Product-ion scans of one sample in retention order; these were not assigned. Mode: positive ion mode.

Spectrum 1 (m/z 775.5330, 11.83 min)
# mz,Relative
775.5327,100
773.6287,8
719.4682,6
665.4112,6
567.2701,6
325.0930,6
308.0829,8
285.0976,8
284.0882,7
267.0877,7
266.0724,6
265.0711,12
264.0984,7
252.0598,6
221.0844,10
216.9256,6
184.0679,14
87.0410,10

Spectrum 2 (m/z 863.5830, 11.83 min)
# mz,Relative
863.5827,99
861.7004,12
861.5729,100
860.6208,12
859.6172,15
802.5519,19
801.5423,14
576.5114,13
575.4189,11
504.2615,12
497.3752,11
391.2541,19
368.1720,13
362.1559,21
360.1378,12
351.1130,13
333.0984,19
311.1109,21

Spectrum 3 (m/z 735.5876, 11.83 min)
# mz,Relative
735.5853,27
696.4700,22
695.4633,41
651.5261,19
598.4874,20
597.4849,61
576.5020,15
575.5027,51
522.3967,22
521.3945,69
493.4012,16
409.2701,21
392.2614,31
391.2584,77
265.2508,14
164.0051,100
120.9593,51
97.1231,12

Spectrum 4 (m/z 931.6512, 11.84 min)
# mz,Relative
931.6475,100
929.6490,87
928.6894,24
927.6623,18
871.6136,15
854.6310,12
816.7867,14
816.5652,13
561.3439,12
481.2600,13
341.1243,12
323.1129,19
309.2307,16
305.1057,16
302.7076,15
233.1817,15
193.0731,12
87.0350,15

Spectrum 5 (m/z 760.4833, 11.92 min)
# mz,Relative
760.4837,100
758.5693,25
757.5664,42
516.3766,9
515.3792,12
506.2693,13
479.2366,8
478.2232,17
435.1853,8
433.2509,8
413.2015,9
371.1169,7
355.0673,7
277.8266,7
224.0652,10
185.9876,9
184.0716,28
167.9771,9

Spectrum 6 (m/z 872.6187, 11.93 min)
# mz,Relative
872.6215,100
870.6007,63
587.3614,16
510.3042,16
508.3438,15
495.4073,17
407.2097,16
397.1893,16
380.1811,21
379.1736,37
367.1285,17
339.1509,15
337.0894,18
324.1147,29
323.1136,54
279.0838,18
191.1191,16
151.0643,16

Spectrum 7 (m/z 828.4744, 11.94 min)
# mz,Relative
761.4795,38
760.5916,27
760.4854,100
381.1488,62
327.1014,32
325.0875,58
319.1518,25
308.0832,32
307.0796,33
297.0930,26
285.1122,41
283.0786,24
279.0845,42
267.0858,64
263.0895,58
249.0698,37
184.0730,26
87.0445,25

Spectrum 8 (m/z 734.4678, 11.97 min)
# mz,Relative
734.4646,42
695.4622,57
615.4890,11
597.4803,71
575.4990,50
539.4043,11
522.4690,11
521.3929,13
441.2390,14
413.2093,12
391.2582,13
297.1414,16
251.1668,11
251.1384,26
235.0609,11
164.0060,100
150.0496,12
120.9628,29

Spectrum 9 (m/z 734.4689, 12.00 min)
# mz,Relative
734.4690,100
696.4688,14
695.4606,67
598.4790,25
597.4856,99
576.5090,26
575.5028,46
521.3963,16
391.2579,14
325.0350,15
219.2113,13
205.0473,15
184.0715,17
164.0038,97
135.1146,14
133.0842,14
125.1296,14
120.9606,45

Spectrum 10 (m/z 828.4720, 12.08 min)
# mz,Relative
762.4888,16
761.4861,37
760.4847,100
382.1612,21
381.1502,76
353.1576,28
352.9216,12
325.0947,29
307.0811,39
297.0996,14
285.0984,13
279.0813,21
263.0888,23
261.0786,14
233.0746,20
217.0865,17
187.0684,13
165.1106,13

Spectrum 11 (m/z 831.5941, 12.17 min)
# mz,Relative
831.5944,85
829.6246,19
829.5672,17
829.4574,16
765.2892,16
762.4878,32
761.4922,49
760.6111,16
760.4826,100
709.5169,16
355.0867,15
326.1003,16
309.0833,19
304.2342,16
297.0890,15
184.0713,22
167.9785,15
165.1053,15

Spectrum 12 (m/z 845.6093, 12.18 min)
# mz,Relative
845.6099,100
843.6024,17
785.5784,10
733.4844,11
708.4579,11
299.2068,8
297.0924,8
279.1282,8
279.0854,9
259.0759,8
233.9742,9
226.9520,8
219.0884,8
216.1617,8
177.1409,8
165.0082,8
119.0500,9
89.1024,10

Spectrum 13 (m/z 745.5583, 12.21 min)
# mz,Relative
745.5550,100
743.6146,8
742.5217,12
741.5399,12
709.6499,8
690.4978,8
634.4386,10
633.4380,15
605.5450,8
601.5141,10
535.3021,8
521.3302,9
244.1289,8
241.0633,12
231.0828,8
224.1044,10
221.0379,14
158.9568,8

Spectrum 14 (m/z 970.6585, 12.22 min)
# mz,Relative
970.6579,100
922.3859,16
911.6456,17
885.1281,18
730.0763,13
686.4475,18
606.3997,14
530.3099,13
429.2395,16
419.2046,15
418.2324,15
418.1858,13
400.1729,19
379.2562,17
348.9929,16
345.9433,14
205.0477,22
127.0876,14

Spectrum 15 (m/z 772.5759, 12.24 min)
# mz,Relative
772.5712,100
554.4039,15
520.3794,23
519.3549,22
480.3347,24
424.2655,17
396.2785,15
392.3371,17
391.3302,19
391.2837,75
350.2014,19
283.8680,16
278.1385,21
194.9995,56
192.0641,16
184.0679,16
103.0717,14
101.0682,25

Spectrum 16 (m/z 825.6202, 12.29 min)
# mz,Relative
823.6407,17
822.6321,16
765.4750,12
762.4804,12
761.4835,27
760.4858,100
692.5218,13
691.5042,16
439.1508,13
390.2155,13
361.1203,12
351.2034,12
341.2043,12
322.1241,14
279.0827,12
231.1458,12
167.9713,13
162.9335,14

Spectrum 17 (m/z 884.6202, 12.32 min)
# mz,Relative
884.6133,100
881.7206,14
881.6005,14
824.6290,15
762.5197,15
760.4783,26
734.4642,17
396.2070,15
382.9381,14
374.0280,15
361.2827,15
356.2674,14
323.1131,14
297.0897,38
279.0820,24
176.9741,13
173.1446,16
124.0798,14

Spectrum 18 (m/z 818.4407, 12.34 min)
# mz,Relative
818.4438,16
814.6381,17
799.5266,13
762.4812,24
761.4969,31
760.4814,100
758.5341,13
748.4940,13
678.2054,14
496.0934,14
435.2848,15
299.0999,14
273.1252,14
233.1750,17
216.9191,13
185.0685,17
184.0741,22
161.1157,15

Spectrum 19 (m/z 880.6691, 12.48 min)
# mz,Relative
877.6279,30
876.6100,26
876.5947,24
772.4799,22
547.2583,18
449.2348,25
448.2341,85
394.2013,22
393.1693,26
392.1699,100
376.1684,26
374.9799,18
374.1615,96
364.1859,23
356.1572,29
328.1509,35
113.0863,17
112.0822,19

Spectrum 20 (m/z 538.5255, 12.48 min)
# mz,Relative
536.6058,15
440.9665,9
312.1711,8
299.0601,10
288.0123,10
282.2811,60
265.2687,20
265.1240,9
264.2677,100
252.2673,9
249.2404,11
233.0183,9
180.0932,13
170.9941,8
158.0187,9
152.1469,10
96.0780,9
82.0568,9

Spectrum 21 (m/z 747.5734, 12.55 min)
# mz,Relative
747.5733,100
745.6410,11
745.5527,30
743.5967,7
636.4434,7
635.4442,8
580.5309,7
560.4809,7
393.1818,7
366.9915,6
327.0880,6
319.0595,7
260.0878,9
241.0669,7
213.1095,6
184.0699,11
132.9878,8
56.9673,8

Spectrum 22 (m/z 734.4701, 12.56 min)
# mz,Relative
734.4752,45
696.4645,17
695.4579,31
602.5228,15
598.4867,25
597.4837,71
575.5062,56
521.3881,18
409.2633,16
292.2977,14
184.0696,20
167.9732,22
164.0055,100
120.9636,14
114.0985,14
109.0923,14
101.0667,14
83.0771,14

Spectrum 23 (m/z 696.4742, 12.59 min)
# mz,Relative
696.4807,5
694.6321,24
693.5030,7
639.4915,5
625.5846,5
562.5041,9
561.5002,27
560.4992,100
253.0724,14
236.0890,5
209.0790,8
207.0583,5
189.0472,5
181.0472,8
179.0626,5
162.0415,6
107.9657,5
80.9422,5

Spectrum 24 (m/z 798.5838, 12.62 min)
# mz,Relative
798.5809,100
734.4648,11
686.4662,12
686.4144,7
566.4172,8
562.5010,8
560.4975,30
354.1841,7
349.1482,7
283.2570,7
280.0876,7
227.0356,9
190.0149,7
187.1849,8
178.0096,8
146.9826,9
133.0703,7
120.9619,8

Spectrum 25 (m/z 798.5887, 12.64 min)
# mz,Relative
798.5865,100
734.4678,10
686.4782,7
561.5070,10
560.5067,14
533.2042,8
406.2951,9
406.1990,7
379.1801,8
348.1382,9
348.1328,9
280.0926,8
279.0902,7
265.1113,8
259.0900,7
258.1586,8
181.0471,7
115.1186,7

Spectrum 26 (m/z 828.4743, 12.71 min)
# mz,Relative
828.4821,17
762.5124,25
761.4890,63
760.4861,100
717.4224,19
703.5145,60
478.2329,28
447.3156,16
334.2016,21
326.0951,17
325.0901,29
322.1242,19
307.0768,62
279.0741,16
226.9469,22
185.9865,18
152.0899,16
101.0648,18

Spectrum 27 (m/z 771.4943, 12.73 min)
# mz,Relative
769.5015,22
736.5375,14
706.5352,23
705.5120,22
704.5151,45
703.5061,100
639.4933,22
582.1300,18
556.4159,15
554.3926,17
548.5849,14
402.1193,14
331.1693,17
309.1276,17
302.1425,15
253.0668,37
194.9957,27
184.0725,15

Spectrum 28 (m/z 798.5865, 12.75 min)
# mz,Relative
798.5848,100
734.4686,4
686.4536,6
556.3198,4
423.2186,5
349.1386,4
311.1137,4
287.2729,4
281.1303,4
259.1472,4
255.1936,4
253.0679,9
221.1145,4
207.0633,7
193.9688,4
181.0864,6
145.0611,4
118.1192,4

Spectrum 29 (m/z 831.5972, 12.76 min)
# mz,Relative
831.5916,100
767.2045,13
761.4864,85
760.4899,69
719.4644,17
704.4323,16
570.5649,21
465.2852,15
378.2693,14
325.0853,15
267.0849,15
261.0732,15
226.9478,29
184.0683,27
158.0157,14
151.0865,14
111.0718,14
47.9732,13

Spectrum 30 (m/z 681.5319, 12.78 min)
# mz,Relative
679.5034,15
615.3823,12
613.4882,15
317.2102,12
309.1369,20
253.0707,100
235.0605,28
229.2436,11
210.0850,17
209.0807,41
207.0617,23
191.0724,16
182.0521,15
181.0466,35
163.0742,33
135.0758,18
115.0779,11
105.0672,14

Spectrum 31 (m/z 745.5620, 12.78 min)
# mz,Relative
745.5597,100
635.4542,13
633.4271,23
605.5839,13
531.3141,13
522.3395,13
485.3951,13
438.2781,14
257.0619,16
241.0724,21
227.2075,15
224.0633,14
197.0827,14
195.0022,42
184.0704,17
180.0159,14
176.0690,22
173.1480,14

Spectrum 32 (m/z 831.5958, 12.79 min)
# mz,Relative
831.5953,59
829.7354,17
829.6238,16
784.5431,16
763.4558,18
762.4958,32
761.4891,34
760.4875,100
749.5039,16
705.5084,16
704.5612,16
704.5180,18
307.0764,22
246.0839,15
231.0531,14
158.9572,18
156.0830,14
152.0767,17

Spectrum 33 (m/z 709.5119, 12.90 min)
# mz,Relative
706.5195,20
705.5071,21
669.4427,13
665.4581,24
664.4490,47
663.4543,43
640.4886,14
608.3939,59
607.3883,100
593.3945,21
571.4669,19
553.3395,14
552.3284,44
551.3230,87
496.2667,34
495.2664,45
164.0073,23
120.9606,15

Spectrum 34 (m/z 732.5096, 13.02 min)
# mz,Relative
730.5780,24
689.4457,21
688.4475,32
687.4453,100
686.4360,27
663.4490,18
617.5230,19
612.8506,15
607.3901,22
591.5233,13
495.2728,13
337.2737,13
226.9500,12
184.0680,26
181.0443,12
164.0050,14
120.9648,14
87.0413,16

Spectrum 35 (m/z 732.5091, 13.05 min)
# mz,Relative
689.4465,14
688.4449,35
687.4407,100
686.4383,26
617.5260,24
608.3864,14
607.3943,26
589.5547,14
480.2725,14
453.2067,14
436.2256,15
415.2221,30
414.2274,16
361.2359,14
279.1223,17
184.0670,37
174.1412,15
132.0984,15

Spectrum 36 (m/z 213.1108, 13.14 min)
# mz,Relative
213.1124,100
199.1083,11
198.0886,16
175.1128,12
174.1015,12
172.0858,32
171.0810,10
160.0820,11
157.0656,12
156.0806,10
150.0674,10
146.0784,22
145.0761,16
132.0590,12
131.9885,15
124.0407,13
107.0592,28
86.9504,11

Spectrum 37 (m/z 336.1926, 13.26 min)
# mz,Relative
336.1932,53
320.1688,19
319.1570,26
296.1470,100
281.1571,18
255.1301,29
254.1444,35
237.1719,19
235.1222,26
215.0993,22
213.1107,56
209.0693,19
199.0713,18
197.0653,19
189.1087,18
172.0879,32
125.0919,17
124.0823,61

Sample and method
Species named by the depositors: Homo sapiens
Acquired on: maXis
Preparation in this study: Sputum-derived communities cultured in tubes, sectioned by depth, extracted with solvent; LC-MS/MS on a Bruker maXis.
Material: sputum culture section
Data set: 3D WinCF Tubes
Tags: cystic fibrosis
MassIVE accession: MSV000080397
